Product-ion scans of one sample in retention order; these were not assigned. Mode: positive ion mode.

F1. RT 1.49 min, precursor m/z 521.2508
(144.0811,999) (161.1074,144) (145.0844,101) (162.1107,21)

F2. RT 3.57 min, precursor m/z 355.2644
(355.2632,999) (95.0856,434) (107.0856,432) (145.1014,390) (109.1014,369) (99.0442,367) (183.1020,326) (133.1015,323) (119.0859,322) (81.0700,319) (121.1014,317) (213.1641,304) (147.1172,284) (105.0701,268)

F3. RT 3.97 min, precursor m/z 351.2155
(351.2141,999) (81.0700,192) (95.0855,187) (107.0856,171) (145.1015,168) (93.0699,147) (125.0964,147) (121.1014,127) (123.0806,126) (159.1169,115) (119.0857,115) (101.0598,108) (99.0440,105) (157.1013,104)

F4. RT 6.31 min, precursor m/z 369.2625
(369.2615,999) (109.1014,64) (95.0855,62) (107.0857,57) (62.0605,55) (89.0598,54) (71.0858,49) (111.0442,40) (81.0700,40) (333.2814,39) (93.0700,36) (100.0757,36) (228.0632,34) (57.0704,33)

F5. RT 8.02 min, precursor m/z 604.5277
(604.5276,999) (306.2794,150) (177.1276,112) (474.0032,62) (148.0953,59) (272.8716,56) (158.8375,51) (196.8080,51) (349.3637,49) (303.0282,49) (196.1590,49) (256.2446,48) (239.9326,47) (86.9463,44)

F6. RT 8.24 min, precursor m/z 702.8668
(226.9516,999) (158.9642,611) (90.9767,567) (362.9264,114) (227.9551,33) (294.9389,25) (430.9146,22) (59.0497,13) (159.9677,12) (363.9296,11)

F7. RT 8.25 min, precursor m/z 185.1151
(121.9664,999) (185.1152,779) (162.9928,642) (117.9799,438) (144.9824,308) (103.9557,262) (114.9565,218) (116.9721,165) (115.9643,154) (119.9754,114) (62.9294,112) (161.9695,97) (139.9883,60) (116.9518,59)

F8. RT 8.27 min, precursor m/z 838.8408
(226.9516,999) (158.9641,482) (90.9767,356) (362.9265,93) (430.9142,51) (227.9551,41) (294.9389,27) (605.8268,14) (378.0043,13) (803.8682,13) (777.1161,11) (245.0275,11) (318.9654,11) (109.9827,10)

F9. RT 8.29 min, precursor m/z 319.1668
(319.1666,999) (184.8893,238) (90.9766,74) (64.9778,40) (250.9147,27) (257.8028,22) (123.8533,18) (112.1274,18) (57.9220,13)

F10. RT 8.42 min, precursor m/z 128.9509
(87.0041,999) (113.9638,636) (77.9989,336) (86.0065,72) (111.9685,45) (96.0093,45) (112.9669,36) (77.0013,22) (88.9526,11) (98.0136,11) (84.0809,10) (72.9372,10)

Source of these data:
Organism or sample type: Homo sapiens
Instrument: Q Exactive
Study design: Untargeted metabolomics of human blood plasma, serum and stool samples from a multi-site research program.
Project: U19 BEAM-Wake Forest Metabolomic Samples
